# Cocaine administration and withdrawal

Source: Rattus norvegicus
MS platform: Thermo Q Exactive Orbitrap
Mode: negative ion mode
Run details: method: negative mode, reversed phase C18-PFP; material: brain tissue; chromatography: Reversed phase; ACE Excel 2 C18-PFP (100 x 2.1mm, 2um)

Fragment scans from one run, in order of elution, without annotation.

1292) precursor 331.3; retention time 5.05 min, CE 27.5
313.3 (100.0)
314.2 (23.5)
331.3 (4.5)

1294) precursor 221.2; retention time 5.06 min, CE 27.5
177.1 (100.0)
203.1 (9.4)
123.0 (5.0)

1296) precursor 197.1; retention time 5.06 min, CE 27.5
197.1 (100.0)
179.1 (22.0)
165.0 (4.5)
152.9 (3.2)
154.2 (1.5)
180.0 (1.4)
164.3 (1.0)
181.0 (1.0)

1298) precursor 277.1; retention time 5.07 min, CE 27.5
233.2 (100.0)
205.2 (74.4)

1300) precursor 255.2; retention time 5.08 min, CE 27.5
141.1 (100.0)
237.2 (32.0)
113.1 (25.0)
211.2 (8.3)

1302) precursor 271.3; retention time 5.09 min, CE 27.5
253.2 (100.0)
225.1 (71.9)
226.2 (29.0)
252.2 (24.6)
211.2 (21.6)
254.2 (15.4)
269.2 (7.8)
183.2 (4.3)

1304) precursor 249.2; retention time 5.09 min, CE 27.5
205.1 (100.0)
206.1 (12.4)

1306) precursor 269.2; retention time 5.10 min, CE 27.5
225.2 (100.0)
143.0 (89.0)
251.2 (69.2)
141.2 (22.1)
125.1 (17.2)
226.3 (14.3)
205.1 (9.0)
250.2 (7.8)
223.2 (6.8)
252.2 (5.2)
269.4 (4.4)

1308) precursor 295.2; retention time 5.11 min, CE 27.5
277.1 (100.0)
185.1 (83.9)
278.3 (15.8)
183.1 (7.1)
186.1 (5.7)

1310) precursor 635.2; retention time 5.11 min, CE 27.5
407.3 (100.0)
481.2 (22.7)
543.3 (13.5)
408.3 (11.4)
463.3 (10.0)
306.9 (9.0)
381.1 (4.8)
482.3 (4.4)
253.2 (4.3)
227.0 (4.2)

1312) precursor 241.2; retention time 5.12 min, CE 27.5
141.0 (100.0)

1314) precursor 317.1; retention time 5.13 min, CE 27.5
273.0 (100.0)

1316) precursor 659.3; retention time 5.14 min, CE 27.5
431.3 (100.0)
481.3 (52.2)
245.1 (27.6)
482.3 (27.4)
329.0 (26.1)
505.3 (25.8)
565.2 (25.0)
432.3 (19.5)
566.2 (17.3)
567.3 (17.3)
487.3 (7.8)
307.1 (7.0)
506.3 (6.4)
403.1 (4.2)
253.2 (4.1)

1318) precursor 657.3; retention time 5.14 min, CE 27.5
481.3 (100.0)
565.2 (48.6)
329.0 (45.9)
245.0 (31.6)
482.3 (23.0)
253.2 (10.9)
566.3 (10.4)
403.0 (7.3)

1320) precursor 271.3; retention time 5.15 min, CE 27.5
253.2 (100.0)
225.1 (80.1)
226.2 (18.7)
254.2 (17.2)
127.0 (17.1)
141.1 (7.7)
269.2 (4.7)

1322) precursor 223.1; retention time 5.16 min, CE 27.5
205.1 (100.0)
223.3 (19.6)

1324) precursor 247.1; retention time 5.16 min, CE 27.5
203.1 (100.0)
149.1 (8.1)

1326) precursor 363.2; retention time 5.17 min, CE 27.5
319.2 (100.0)
220.2 (79.0)
345.0 (32.7)
348.6 (14.3)
173.0 (13.5)
234.8 (12.1)
318.4 (11.4)
330.2 (10.7)
267.2 (10.0)
289.4 (7.7)
291.3 (7.0)
345.7 (6.9)
335.3 (6.5)
143.0 (4.2)

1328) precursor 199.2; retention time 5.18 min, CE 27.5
199.1 (100.0)

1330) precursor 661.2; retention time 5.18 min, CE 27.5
433.3 (100.0)
507.4 (23.5)
434.3 (18.1)
569.2 (11.5)
489.3 (8.2)
307.1 (7.5)
245.0 (6.7)

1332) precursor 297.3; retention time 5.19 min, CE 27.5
185.0 (100.0)
279.3 (45.7)
280.3 (8.2)
253.3 (8.1)
186.0 (7.0)
209.2 (5.9)
183.0 (4.6)

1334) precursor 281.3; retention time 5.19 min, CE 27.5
263.2 (100.0)
281.3 (75.3)
264.1 (33.9)
206.9 (31.2)
163.1 (29.4)
247.0 (26.1)
237.1 (19.0)
195.9 (11.7)
155.0 (7.1)
183.2 (6.5)
179.2 (6.4)
248.3 (5.7)
219.2 (5.5)
245.4 (4.7)
250.2 (4.6)
169.1 (4.4)

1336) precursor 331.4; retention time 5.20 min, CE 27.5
313.3 (100.0)
314.3 (22.5)

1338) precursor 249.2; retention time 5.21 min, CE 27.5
205.1 (100.0)
231.2 (18.0)
151.1 (6.9)
229.2 (4.0)

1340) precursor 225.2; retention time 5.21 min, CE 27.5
225.2 (100.0)
207.2 (5.3)

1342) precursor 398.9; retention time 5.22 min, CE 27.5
370.2 (100.0)
355.2 (44.2)
354.2 (36.3)
331.3 (24.1)
371.2 (23.5)
381.4 (19.2)
221.1 (16.8)
336.5 (16.5)
397.3 (14.6)
380.3 (13.9)
341.3 (10.5)
151.0 (10.2)
342.1 (10.1)
356.2 (7.3)
281.3 (7.0)
327.1 (6.3)
289.1 (6.2)
367.5 (6.1)
257.4 (5.6)
340.2 (5.5)
396.2 (5.0)
297.3 (4.7)
269.2 (4.4)
335.6 (4.2)
366.3 (4.0)

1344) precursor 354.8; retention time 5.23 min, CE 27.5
297.2 (100.0)
327.3 (29.6)
337.3 (16.7)
311.2 (15.3)
334.2 (5.4)
309.3 (5.1)
281.4 (5.0)
199.1 (4.9)
291.2 (4.5)
319.2 (4.4)

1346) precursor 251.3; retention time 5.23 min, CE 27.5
206.2 (100.0)
205.3 (11.4)
232.2 (11.2)
207.2 (6.8)
248.2 (6.1)

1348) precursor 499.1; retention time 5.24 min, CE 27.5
249.1 (100.0)
426.3 (56.4)
481.4 (50.3)
455.3 (35.9)
479.4 (29.9)
480.4 (29.5)
499.3 (23.1)
225.2 (20.9)
249.9 (20.7)
442.3 (18.7)
424.3 (18.2)
454.3 (16.6)
441.4 (12.4)
427.3 (11.7)
329.5 (10.5)
457.6 (10.0)
456.1 (9.8)
412.2 (9.7)
466.5 (9.4)
255.1 (9.3)
437.1 (9.1)
287.6 (8.4)
482.4 (8.1)
484.9 (7.7)
341.3 (7.4)
211.2 (7.3)
425.4 (7.3)
253.0 (6.5)
462.7 (6.4)
364.6 (6.2)
323.2 (5.9)
291.3 (5.9)
355.7 (5.8)
469.1 (5.7)
467.5 (5.5)
314.4 (5.4)

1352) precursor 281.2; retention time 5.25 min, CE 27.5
263.2 (100.0)
281.3 (68.7)
264.2 (12.5)
248.8 (8.1)
237.2 (6.7)
97.0 (5.2)
182.0 (5.0)
184.0 (4.4)
245.2 (4.1)
